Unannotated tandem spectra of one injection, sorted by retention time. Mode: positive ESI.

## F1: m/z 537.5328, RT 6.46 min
```
221.091: 3.2
281.278: 12.5
282.262: 100.0
283.264: 20.1
299.290: 11.0
307.094: 6.5
363.162: 4.3
397.318: 12.0
497.276: 9.8
```

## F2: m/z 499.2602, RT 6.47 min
```
123.004: 4.9
137.023: 5.1
142.905: 11.3
179.039: 6.5
179.076: 3.5
181.055: 4.9
197.050: 3.8
209.050: 3.2
237.088: 5.5
249.090: 2.5
253.117: 2.9
255.100: 5.6
267.110: 2.6
295.134: 5.5
351.172: 2.4
441.211: 2.5
497.276: 17.2
499.263: 100.0
```

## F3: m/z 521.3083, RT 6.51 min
```
441.348: 100.0
442.351: 28.2
443.355: 3.4
519.260: 7.6
```

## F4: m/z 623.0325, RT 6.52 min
```
267.098: 6.6
287.932: 6.2
289.930: 7.2
331.936: 8.2
351.947: 11.1
393.961: 18.3
413.969: 11.1
415.965: 15.3
441.356: 8.5
455.984: 10.5
475.984: 19.6
477.983: 23.6
478.988: 6.5
540.002: 83.0
541.008: 12.6
558.014: 29.1
621.502: 9.4
623.035: 100.0
```

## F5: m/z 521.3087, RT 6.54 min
```
195.072: 3.7
441.348: 100.0
442.354: 21.7
519.262: 28.1
521.315: 4.9
```

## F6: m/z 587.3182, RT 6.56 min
```
123.004: 2.9
137.022: 1.4
165.023: 1.3
179.041: 1.6
181.053: 2.1
197.051: 1.6
211.070: 1.4
251.070: 1.7
255.213: 1.4
323.134: 1.2
329.143: 2.0
467.364: 5.7
468.372: 1.4
507.357: 2.1
579.915: 1.3
585.281: 1.2
585.454: 1.4
587.319: 100.0
```

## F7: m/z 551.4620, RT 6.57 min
```
85.022: 0.9
123.002: 3.1
137.023: 1.4
163.049: 1.1
223.069: 1.3
238.087: 1.1
249.085: 1.4
251.105: 1.1
265.086: 0.9
281.081: 1.0
293.155: 1.1
349.191: 0.9
351.171: 1.0
548.620: 0.9
549.257: 1.6
549.320: 1.6
549.611: 1.5
551.463: 100.0
```

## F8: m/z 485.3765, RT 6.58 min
```
123.004: 14.1
123.043: 6.2
153.019: 3.9
165.022: 4.1
169.057: 4.1
193.059: 5.9
195.075: 5.1
197.049: 8.0
209.054: 6.4
225.087: 4.5
235.109: 6.3
253.095: 5.4
267.093: 4.5
295.136: 13.6
482.234: 4.6
483.251: 4.8
483.363: 8.7
485.377: 100.0
```

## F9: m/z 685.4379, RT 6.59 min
```
683.440: 0.6
685.437: 100.0
```

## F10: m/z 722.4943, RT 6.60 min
```
439.195: 8.7
495.261: 47.5
496.264: 15.8
497.266: 3.2
551.327: 53.9
552.330: 19.1
553.335: 3.5
607.391: 44.4
608.394: 18.7
609.397: 4.1
663.456: 28.5
664.459: 11.8
685.438: 100.0
686.441: 19.4
719.401: 19.2
720.405: 9.9
```

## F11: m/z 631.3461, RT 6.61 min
```
89.017: 1.3
123.003: 1.9
123.043: 1.7
137.060: 1.4
197.050: 2.3
255.093: 1.5
263.073: 1.3
265.079: 1.3
267.104: 2.2
329.135: 1.4
339.163: 1.4
341.149: 1.8
511.387: 4.6
512.396: 1.5
551.390: 1.4
629.313: 1.6
629.517: 1.4
631.346: 100.0
```

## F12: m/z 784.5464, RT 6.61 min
```
118.084: 4.0
122.059: 100.0
123.061: 10.0
124.050: 44.9
495.262: 14.5
496.264: 5.2
551.327: 17.8
552.329: 5.1
607.391: 17.6
608.393: 6.6
663.456: 10.8
664.461: 6.1
```

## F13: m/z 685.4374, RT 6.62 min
```
685.438: 100.0
```

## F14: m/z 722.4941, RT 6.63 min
```
439.196: 10.3
495.261: 58.4
496.265: 18.3
551.326: 63.3
552.330: 23.2
553.332: 4.6
607.390: 55.0
608.394: 23.9
609.397: 4.6
663.455: 34.4
664.459: 15.4
665.461: 4.1
685.438: 100.0
686.442: 20.9
719.402: 3.6
```

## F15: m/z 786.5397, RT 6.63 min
```
122.059: 100.0
123.062: 10.2
124.050: 63.1
125.054: 3.6
495.262: 21.2
496.263: 7.8
551.326: 27.4
552.329: 10.3
607.392: 29.1
608.394: 10.9
663.456: 17.5
664.458: 9.0
```

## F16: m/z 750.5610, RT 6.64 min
```
86.054: 8.3
88.068: 100.0
89.070: 4.4
90.048: 5.1
439.197: 5.8
440.197: 3.6
495.264: 28.7
496.262: 11.0
551.326: 42.7
552.329: 14.9
607.393: 32.1
608.390: 15.1
663.456: 23.2
664.460: 6.1
```

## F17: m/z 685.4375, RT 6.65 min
```
685.437: 100.0
```

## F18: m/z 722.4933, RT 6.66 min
```
439.196: 9.2
495.261: 55.4
496.265: 17.2
551.326: 61.0
552.329: 21.9
553.333: 3.5
607.391: 52.4
608.394: 21.4
609.398: 4.5
663.456: 31.1
664.459: 14.2
665.463: 3.4
685.437: 100.0
686.441: 21.0
```

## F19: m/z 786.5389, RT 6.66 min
```
122.059: 100.0
123.062: 10.4
124.050: 55.2
125.052: 5.2
495.262: 19.4
496.266: 5.7
551.326: 25.1
552.328: 9.5
607.391: 22.8
608.395: 10.6
609.396: 3.0
663.455: 16.6
664.457: 7.6
```

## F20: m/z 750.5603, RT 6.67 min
```
85.040: 3.4
86.053: 7.8
88.068: 100.0
90.048: 6.8
94.022: 3.1
439.192: 5.2
439.239: 3.5
495.260: 28.8
496.266: 5.3
551.326: 36.2
552.330: 14.4
553.332: 3.8
607.392: 25.9
608.401: 8.4
663.454: 17.5
664.455: 6.7
665.463: 3.1
```

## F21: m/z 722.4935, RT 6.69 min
```
439.195: 10.2
440.200: 3.1
495.261: 55.4
496.264: 16.7
551.326: 55.7
552.329: 18.8
553.331: 4.1
607.391: 46.0
608.394: 18.4
609.396: 3.5
663.454: 25.6
664.458: 10.4
665.464: 3.1
685.437: 100.0
686.441: 21.4
719.400: 4.4
```

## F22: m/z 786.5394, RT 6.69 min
```
122.059: 100.0
123.061: 11.8
124.050: 41.2
125.053: 5.1
495.263: 12.2
496.265: 4.3
551.327: 16.7
552.326: 5.5
607.392: 14.3
608.396: 5.6
663.455: 10.6
664.458: 4.0
705.514: 3.1
```

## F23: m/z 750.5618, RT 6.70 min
```
86.051: 10.8
88.068: 100.0
89.072: 7.5
90.048: 5.5
195.070: 5.3
197.051: 5.9
209.055: 4.0
235.112: 4.2
237.092: 4.6
439.242: 7.4
479.236: 4.4
495.263: 13.9
496.263: 6.3
551.326: 19.6
552.327: 9.2
607.395: 15.4
663.454: 14.7
664.469: 5.0
```

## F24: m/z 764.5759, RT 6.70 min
```
100.035: 3.8
100.070: 8.6
102.087: 100.0
103.090: 8.9
181.057: 4.1
211.071: 3.6
439.192: 8.2
439.245: 5.7
493.234: 3.3
495.259: 19.2
496.275: 5.5
551.323: 16.7
552.329: 5.7
607.389: 21.4
608.388: 7.7
663.455: 10.7
664.454: 7.3
685.445: 4.0
```

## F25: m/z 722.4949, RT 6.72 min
```
439.195: 9.8
495.260: 49.6
496.264: 13.0
551.326: 53.7
552.328: 19.1
553.333: 3.4
607.389: 42.8
608.393: 21.5
609.393: 4.5
663.456: 24.4
664.462: 9.7
685.436: 100.0
686.442: 22.1
719.399: 8.0
720.401: 4.0
```

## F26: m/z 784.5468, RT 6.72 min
```
118.085: 4.2
122.059: 100.0
123.062: 5.9
124.050: 30.1
495.263: 6.1
496.267: 3.5
551.328: 14.7
552.333: 3.7
607.387: 9.3
608.394: 4.5
663.453: 5.6
```

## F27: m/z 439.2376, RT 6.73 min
```
121.022: 5.5
123.006: 9.1
142.905: 36.3
177.059: 5.6
179.075: 4.8
191.041: 4.3
209.054: 10.9
235.105: 5.2
237.088: 9.1
241.041: 4.5
251.104: 8.5
267.094: 5.5
279.105: 5.6
293.118: 6.3
295.106: 4.5
357.137: 6.0
437.224: 28.8
439.239: 100.0
```

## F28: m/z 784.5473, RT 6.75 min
```
118.084: 3.0
122.059: 100.0
123.063: 11.9
124.050: 27.8
495.259: 10.5
551.324: 11.2
552.324: 3.2
607.393: 11.4
663.456: 7.6
664.459: 3.6
```

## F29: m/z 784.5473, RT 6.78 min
```
118.083: 3.4
122.059: 100.0
123.061: 11.2
124.051: 26.5
495.264: 8.7
551.328: 9.9
552.328: 4.5
607.392: 12.0
608.396: 4.2
663.458: 6.2
```

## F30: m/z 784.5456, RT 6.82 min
```
122.059: 100.0
123.006: 3.1
123.064: 10.3
124.049: 31.2
495.263: 13.4
496.264: 3.8
551.327: 12.3
607.391: 10.1
608.390: 5.7
663.457: 7.6
664.464: 4.6
```

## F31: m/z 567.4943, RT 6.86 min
```
123.006: 3.1
139.043: 1.7
177.062: 2.2
181.053: 3.8
209.057: 3.0
223.070: 2.7
237.089: 3.3
253.085: 2.1
295.100: 1.7
295.132: 3.2
310.294: 3.7
311.131: 1.6
483.267: 11.8
484.268: 3.4
565.272: 2.4
565.328: 3.4
565.479: 4.7
567.494: 100.0
```

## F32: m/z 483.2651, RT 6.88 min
```
122.059: 1.6
123.006: 3.5
123.044: 1.6
137.022: 3.0
142.904: 15.7
144.906: 1.5
179.041: 1.8
181.058: 2.8
209.054: 2.8
223.069: 1.4
235.109: 1.9
237.084: 3.6
239.062: 1.9
251.109: 1.6
295.136: 2.9
403.303: 2.0
481.255: 7.4
483.268: 100.0
```

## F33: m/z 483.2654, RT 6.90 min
```
121.023: 2.0
123.004: 3.1
137.022: 2.6
142.906: 15.6
181.053: 2.1
209.053: 3.8
223.072: 2.1
235.113: 1.7
237.089: 4.5
255.103: 2.4
265.083: 2.2
277.123: 1.6
283.101: 1.5
295.134: 2.7
323.133: 1.8
403.309: 2.9
481.253: 9.1
483.268: 100.0
```

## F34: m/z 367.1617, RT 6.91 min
```
121.025: 37.9
123.003: 35.7
151.041: 14.7
161.067: 15.3
179.039: 45.8
181.054: 34.3
193.057: 21.0
209.051: 16.7
219.077: 20.8
223.072: 22.0
235.107: 16.1
237.089: 100.0
249.090: 22.0
291.132: 16.1
309.113: 19.8
365.145: 26.2
365.176: 21.6
367.159: 40.7
```

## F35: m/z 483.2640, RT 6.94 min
```
123.003: 4.7
142.903: 13.2
177.061: 4.3
181.055: 5.4
193.057: 5.6
197.052: 4.4
209.053: 7.2
221.090: 4.9
223.073: 5.8
235.110: 3.6
237.088: 14.3
253.120: 6.1
265.086: 4.8
267.103: 4.4
403.312: 3.6
407.187: 4.2
481.258: 19.6
483.268: 100.0
```

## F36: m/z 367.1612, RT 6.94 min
```
121.028: 36.1
123.005: 39.0
179.039: 100.0
193.057: 29.6
195.070: 39.0
209.054: 96.7
235.069: 28.9
235.106: 40.1
237.088: 89.9
281.116: 29.2
293.134: 49.8
307.132: 38.3
309.144: 41.5
324.313: 53.1
365.145: 42.6
365.180: 86.6
365.255: 30.3
367.160: 75.8
```

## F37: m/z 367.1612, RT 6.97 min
```
137.023: 45.2
165.022: 40.2
179.038: 98.5
181.052: 48.2
193.059: 60.3
195.070: 34.7
209.053: 68.8
237.088: 80.4
265.123: 42.7
277.126: 62.3
291.145: 49.2
293.114: 38.2
295.128: 36.7
307.137: 42.2
309.154: 57.3
324.311: 53.3
365.181: 100.0
367.160: 67.3
```

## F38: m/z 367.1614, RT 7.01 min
```
119.047: 20.4
121.064: 25.0
123.004: 20.4
164.053: 25.0
181.055: 32.2
197.086: 21.1
209.052: 41.0
235.109: 28.0
237.088: 100.0
249.088: 27.8
281.116: 20.4
284.280: 21.5
293.111: 27.3
307.139: 40.7
309.152: 21.5
324.315: 25.7
365.180: 27.1
367.165: 32.2
```

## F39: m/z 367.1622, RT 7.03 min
```
121.025: 50.3
123.004: 100.0
124.050: 31.2
153.024: 25.0
179.038: 63.5
181.053: 25.0
193.057: 26.2
195.074: 41.8
209.053: 56.8
235.104: 36.5
237.090: 91.5
284.276: 29.7
307.135: 32.3
309.118: 25.9
337.111: 25.0
365.147: 29.4
365.183: 65.3
367.161: 55.3
```

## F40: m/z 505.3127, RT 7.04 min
```
97.021: 3.2
121.028: 3.7
123.003: 4.0
144.015: 3.2
197.053: 5.3
209.053: 4.4
211.070: 4.7
237.083: 4.4
255.100: 3.5
281.120: 4.6
291.138: 3.7
425.351: 100.0
426.357: 38.4
427.346: 3.6
502.380: 3.8
503.304: 7.2
503.407: 4.7
505.318: 11.4
```

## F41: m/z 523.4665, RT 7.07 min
```
123.003: 2.4
124.053: 1.5
133.050: 1.8
142.905: 6.1
163.040: 1.3
181.051: 1.9
209.052: 1.9
223.068: 1.5
237.089: 3.4
267.103: 1.4
270.296: 2.9
279.138: 1.9
295.137: 1.6
307.143: 1.3
363.173: 1.4
520.253: 3.5
521.260: 3.6
523.467: 100.0
```

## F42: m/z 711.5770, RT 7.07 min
```
123.005: 3.4
237.086: 4.1
295.137: 2.0
307.142: 2.2
311.133: 2.4
335.173: 2.3
351.167: 2.6
357.141: 1.9
365.192: 2.3
381.180: 2.8
397.172: 2.6
495.258: 3.1
551.324: 1.9
607.392: 3.8
608.395: 2.1
687.481: 2.5
709.468: 3.2
711.577: 100.0
```

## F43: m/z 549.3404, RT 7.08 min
```
123.004: 3.2
469.381: 100.0
470.385: 28.7
471.389: 5.8
```

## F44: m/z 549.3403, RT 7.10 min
```
142.907: 4.1
197.053: 3.4
469.380: 100.0
470.386: 26.9
471.385: 6.5
```

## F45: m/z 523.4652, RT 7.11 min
```
122.056: 2.1
123.004: 2.8
193.056: 2.7
195.073: 2.8
197.053: 1.8
209.052: 4.5
223.072: 3.0
237.085: 1.8
251.106: 2.8
265.087: 1.9
295.140: 2.3
297.115: 2.2
363.167: 1.8
425.350: 2.0
463.255: 1.7
520.254: 4.7
521.254: 3.0
523.466: 100.0
```

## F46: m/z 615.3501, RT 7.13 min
```
123.006: 2.3
179.039: 1.2
181.057: 1.8
193.057: 1.2
209.053: 1.3
217.082: 1.4
223.071: 1.2
255.097: 1.5
313.147: 1.4
329.146: 3.0
337.152: 1.2
495.395: 3.5
496.393: 1.7
612.515: 1.3
613.311: 1.2
613.357: 2.2
613.524: 1.3
615.351: 100.0
```

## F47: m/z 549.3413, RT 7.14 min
```
142.906: 9.8
205.090: 3.1
209.053: 3.7
251.107: 3.8
291.142: 3.7
363.162: 3.3
469.380: 100.0
470.384: 30.4
471.389: 5.9
547.334: 5.5
549.344: 5.9
```

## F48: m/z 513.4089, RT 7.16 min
```
123.005: 5.6
138.028: 3.2
142.904: 10.4
181.055: 7.5
207.072: 4.0
209.050: 5.7
235.108: 3.1
237.088: 9.2
251.105: 4.2
253.085: 4.6
253.122: 5.7
267.106: 4.4
307.127: 3.6
323.174: 3.2
339.123: 4.3
451.195: 4.0
511.389: 6.8
513.409: 100.0
```

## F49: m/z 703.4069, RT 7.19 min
```
123.003: 1.5
151.038: 0.9
181.055: 0.7
209.060: 0.7
237.093: 1.0
239.065: 1.0
255.101: 1.2
283.104: 0.8
311.131: 0.7
329.145: 1.0
353.146: 0.7
385.174: 0.8
513.406: 0.9
583.450: 2.1
615.350: 2.1
616.350: 0.8
701.421: 0.9
703.406: 100.0
```

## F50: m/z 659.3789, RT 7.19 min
```
193.056: 1.9
195.073: 1.4
205.057: 1.3
255.215: 1.9
283.245: 5.3
329.139: 2.0
383.135: 1.3
439.197: 4.3
495.260: 15.2
496.264: 2.3
513.401: 1.6
539.426: 3.8
540.422: 1.9
551.327: 9.5
607.395: 5.0
657.366: 1.8
657.577: 2.3
659.378: 100.0
```

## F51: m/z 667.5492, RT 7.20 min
```
123.005: 2.1
181.058: 1.7
195.071: 2.2
267.105: 1.8
295.134: 2.1
367.161: 1.9
440.198: 3.4
495.262: 7.2
496.263: 9.4
497.267: 3.8
552.332: 6.1
553.330: 2.0
608.405: 1.8
609.398: 1.7
664.467: 1.6
665.341: 1.9
665.452: 3.5
667.549: 100.0
```

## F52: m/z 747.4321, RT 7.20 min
```
83.014: 0.7
88.069: 3.0
121.063: 0.7
123.002: 0.8
179.039: 0.7
195.072: 0.9
197.052: 1.3
211.070: 0.6
235.107: 0.7
311.130: 1.0
323.132: 1.5
496.261: 0.7
627.477: 1.4
659.371: 1.4
660.382: 1.4
661.387: 0.8
745.518: 0.7
747.432: 100.0
```

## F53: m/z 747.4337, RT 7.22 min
```
83.013: 0.7
88.067: 1.9
123.004: 0.6
177.060: 0.6
197.055: 1.0
209.055: 0.8
255.100: 0.5
269.123: 0.6
311.121: 0.7
345.139: 0.6
385.181: 0.8
627.487: 1.1
659.387: 0.9
660.392: 0.8
747.432: 100.0
```

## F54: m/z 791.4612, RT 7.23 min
```
123.003: 0.9
127.088: 0.5
130.123: 1.4
132.067: 0.7
132.101: 2.3
209.054: 0.6
251.072: 0.6
357.139: 0.6
369.181: 0.7
385.172: 0.6
495.261: 1.3
671.501: 0.7
690.524: 0.6
691.530: 1.0
703.406: 2.2
704.411: 0.8
789.631: 0.9
791.461: 100.0
```

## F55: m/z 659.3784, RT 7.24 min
```
123.003: 5.2
133.051: 3.4
137.024: 6.1
181.053: 3.9
197.052: 4.7
209.052: 4.1
223.071: 3.5
329.144: 3.9
341.146: 3.2
383.130: 5.6
439.197: 11.9
440.205: 2.9
495.262: 37.5
496.267: 6.3
539.425: 3.3
551.324: 24.2
607.394: 9.8
659.377: 100.0
```

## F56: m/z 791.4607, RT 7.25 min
```
124.049: 1.0
130.121: 1.1
132.102: 1.4
195.072: 0.7
197.054: 0.7
209.058: 0.6
223.076: 0.7
237.088: 0.9
295.133: 0.6
397.170: 0.9
608.394: 0.7
615.354: 0.6
671.512: 1.2
690.519: 1.0
703.404: 1.4
789.478: 0.9
789.582: 0.6
791.461: 100.0
```

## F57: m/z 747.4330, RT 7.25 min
```
86.052: 0.7
88.068: 2.4
123.005: 0.6
179.036: 0.8
181.056: 0.6
195.072: 1.0
256.105: 0.7
297.156: 0.6
329.143: 1.2
385.165: 0.8
427.216: 0.7
627.474: 1.3
646.491: 0.7
647.488: 0.8
659.381: 1.3
660.383: 0.9
667.463: 0.7
747.433: 100.0
```

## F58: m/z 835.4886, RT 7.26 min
```
123.011: 0.6
171.120: 0.9
173.050: 9.5
174.054: 0.6
197.054: 1.0
209.059: 0.9
269.117: 0.9
285.111: 0.7
353.143: 0.7
457.201: 0.6
489.219: 0.9
734.550: 1.4
735.560: 2.1
747.431: 2.8
748.434: 1.4
749.441: 1.4
832.567: 0.7
835.488: 100.0
```

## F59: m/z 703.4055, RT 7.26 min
```
137.023: 2.9
181.056: 1.9
211.068: 1.5
237.090: 1.8
249.089: 2.3
253.121: 1.5
255.101: 1.6
323.136: 1.6
358.152: 1.4
381.181: 2.1
405.252: 1.4
583.455: 3.5
584.455: 1.6
615.357: 1.5
663.455: 1.5
701.372: 1.6
701.425: 1.5
703.406: 100.0
```

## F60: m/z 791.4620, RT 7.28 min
```
123.006: 1.7
124.048: 1.4
130.034: 0.8
130.124: 1.0
132.102: 1.5
237.088: 1.4
283.098: 0.8
455.222: 0.7
519.270: 0.7
551.326: 1.1
663.448: 0.7
671.505: 1.2
689.513: 1.0
690.536: 0.8
691.533: 0.9
703.411: 1.4
704.404: 1.1
791.460: 100.0
```

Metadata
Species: Pseudo-nitzschia multistriata
Instrument: impact HD
Preparation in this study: Cells dried and extracted with methanol; supernatants extracted by C18 solid phase extraction and eluted with methanol. UPLC Kinetex C18 column, Bruker Maxis Impact Q-TOF, ESI positive mode.
Sample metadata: material: culture supernatant (exometabolome); extract: methanol; C18 solid phase extraction
Study: Pseudo-nitzschia multistriata
MassIVE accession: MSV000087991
